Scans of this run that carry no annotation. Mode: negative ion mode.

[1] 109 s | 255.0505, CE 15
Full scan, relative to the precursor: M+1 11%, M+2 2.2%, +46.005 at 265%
m/e | Rel. Int.
----- | -----
72.9931 | 5
95.0151 | 5
105.0341 | 21
107.0501 | 19
109.0288 | 8
119.0516 | 5
123.0446 | 5
127.0399 | 8
131.0389 | 7
133.0267 | 5
133.0310 | 6
135.0440 | 8
135.0479 | 8
135.0588 | 6
143.1190 | 22
147.0460 | 5
152.1046 | 6
165.0550 | 13
167.0688 | 4
171.1140 | 5
175.0252 | 6
176.0352 | 43
177.0391 | 11
177.0661 | 7
178.0121 | 10
178.0493 | 52
179.0342 | 35
179.0557 | 10
193.0496 | 6
194.1404 | 5
194.1532 | 5
212.1605 | 5
213.0208 | 4
217.1190 | 100
228.2600 | 5
255.0511 | 6

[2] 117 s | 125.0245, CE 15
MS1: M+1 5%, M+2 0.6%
m/e | Rel. Int.
----- | -----
63.7416 | 34
98.4815 | 26
107.0148 | 57
125.0263 | 100

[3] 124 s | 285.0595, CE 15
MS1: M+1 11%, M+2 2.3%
m/e | Rel. Int.
----- | -----
79.9564 | 7
85.0291 | 6
93.0336 | 5
108.0208 | 27
109.0297 | 100
113.0218 | 7
114.0564 | 5
116.0718 | 5
123.0455 | 7
124.0075 | 22
124.0400 | 6
127.0513 | 8
145.0276 | 6
147.0804 | 4
158.0633 | 9
160.0403 | 9
162.0553 | 19
163.0376 | 9
164.0156 | 8
164.0447 | 4
165.0555 | 50
176.0214 | 5
191.0601 | 5
192.0037 | 5
205.0491 | 7
207.0642 | 22
209.0452 | 12
209.0817 | 5
209.0922 | 4
225.0571 | 7
227.0357 | 8
227.0973 | 4
228.7648 | 5
242.1206 | 6
243.1332 | 20
245.1472 | 6

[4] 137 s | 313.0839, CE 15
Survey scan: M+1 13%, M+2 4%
m/e | Rel. Int.
----- | -----
79.9577 | 12
106.9805 | 4
121.0297 | 5
124.0074 | 100
125.0094 | 4
126.0036 | 4
137.0251 | 4
142.1248 | 3
148.0517 | 4
161.0718 | 10
175.0398 | 3
176.0723 | 5
179.0131 | 7
181.0070 | 4
201.0542 | 3
209.0732 | 7
222.0318 | 3
232.0618 | 7
233.0408 | 3
234.0729 | 3
234.0775 | 8
235.0615 | 6
269.0568 | 4
313.0847 | 54

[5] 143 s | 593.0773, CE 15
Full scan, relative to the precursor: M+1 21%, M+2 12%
m/e | Rel. Int.
----- | -----
85.0294 | 56
96.9600 | 10
111.0084 | 13
121.0295 | 8
123.0111 | 7
129.0192 | 50
138.0308 | 14
139.0415 | 11
147.0291 | 17
149.0241 | 26
153.0565 | 7
164.0474 | 31
166.0256 | 12
173.0090 | 9
182.0214 | 7
191.0195 | 31
196.0341 | 5
197.0442 | 47
205.0504 | 6
222.0514 | 6
223.0604 | 100
234.0814 | 6
237.0763 | 10
265.0688 | 36
266.0720 | 6
289.0520 | 61
291.0867 | 6
327.0690 | 25
328.0748 | 6
353.0863 | 6
371.0573 | 8
371.1326 | 34
389.0676 | 17
397.0712 | 18
415.0855 | 20
465.0782 | 16

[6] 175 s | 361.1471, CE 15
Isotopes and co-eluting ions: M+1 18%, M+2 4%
m/e | Rel. Int.
----- | -----
79.9580 | 18
81.9527 | 3
85.0292 | 5
96.9602 | 13
106.9799 | 4
109.0308 | 4
124.0072 | 100
125.0070 | 4
126.0039 | 11
135.0439 | 3
139.9939 | 6
155.1079 | 16
180.0361 | 3
185.1174 | 7
191.1441 | 5
255.0272 | 6
285.0396 | 15
299.1490 | 4
361.1465 | 64

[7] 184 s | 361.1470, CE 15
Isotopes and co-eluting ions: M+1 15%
m/e | Rel. Int.
----- | -----
184.0530 | 4
196.0525 | 5
201.1132 | 3
211.0387 | 3
239.0340 | 4
240.0414 | 38
241.0461 | 4
268.0364 | 100
269.0395 | 13
283.0593 | 80
284.0628 | 10

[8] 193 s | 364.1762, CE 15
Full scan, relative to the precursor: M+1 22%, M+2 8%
m/e | Rel. Int.
----- | -----
79.9579 | 1
106.9809 | 2
108.0221 | 2
124.0084 | 1
139.0033 | 1
139.1129 | 2
140.1167 | 1
151.0029 | 2
153.0187 | 1
164.0107 | 4
179.0338 | 2
181.0128 | 2
184.0524 | 1
192.0335 | 1
197.0629 | 1
201.1111 | 1
240.0417 | 6
241.0461 | 4
253.0503 | 1
255.0276 | 2
257.0448 | 1
267.0276 | 1
268.0363 | 14
269.0394 | 6
270.0403 | 1
270.0518 | 5
283.0594 | 10
284.0631 | 4
285.0389 | 6
285.0742 | 18
286.0439 | 1
286.0787 | 4
287.0541 | 4
288.0553 | 1
346.1654 | 1
364.1762 | 100

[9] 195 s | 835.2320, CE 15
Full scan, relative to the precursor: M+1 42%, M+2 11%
m/e | Rel. Int.
----- | -----
113.0244 | 7
175.0244 | 5
241.0853 | 4
417.1145 | 100
418.1174 | 20
419.1195 | 3

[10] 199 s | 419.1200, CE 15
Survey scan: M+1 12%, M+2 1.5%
m/e | Rel. Int.
----- | -----
74.0073 | 30
79.9559 | 19
111.0107 | 18
113.0251 | 40
119.0498 | 26
120.0538 | 23
121.0288 | 90
164.0480 | 25
187.9843 | 24
202.0830 | 18
219.1145 | 20
224.0796 | 26
224.0885 | 21
230.0802 | 53
232.0912 | 19
232.0953 | 41
240.1287 | 22
242.0896 | 25
244.0976 | 36
245.0823 | 28
246.1104 | 37
254.8568 | 38
259.0761 | 20
272.1288 | 24
286.1046 | 37
315.1316 | 22
317.1462 | 100
318.1477 | 41
339.1283 | 20
340.0865 | 35
343.0203 | 42
361.1318 | 28
361.1392 | 71
362.1595 | 21
375.1505 | 22
377.1650 | 21

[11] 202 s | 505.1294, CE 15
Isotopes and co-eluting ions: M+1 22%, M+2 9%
m/e | Rel. Int.
----- | -----
79.9570 | 6
96.9602 | 49
113.0244 | 9
124.0103 | 7
135.0465 | 6
158.8932 | 6
170.0374 | 4
187.0395 | 5
192.0336 | 22
204.0677 | 5
223.0975 | 6
252.0409 | 6
253.0495 | 57
259.0122 | 4
259.1164 | 4
261.1063 | 7
262.1123 | 4
277.1223 | 10
292.1223 | 5
303.9883 | 4
312.1265 | 8
314.0419 | 5
319.0111 | 6
328.1552 | 100
329.0617 | 5
330.1729 | 83
330.2446 | 5
333.0038 | 16
366.7466 | 4
385.1848 | 8
387.1985 | 81
388.2025 | 9
392.8598 | 4
403.3932 | 4
476.1718 | 4
505.1335 | 15

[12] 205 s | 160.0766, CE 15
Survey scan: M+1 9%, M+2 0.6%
m/e | Rel. Int.
----- | -----
69.8944 | 11
78.9737 | 11
101.0406 | 17
103.0570 | 74
111.0787 | 12
117.0679 | 13
134.0063 | 15
135.0450 | 15
160.0758 | 100

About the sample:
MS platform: Waters SYNAPT G2-S
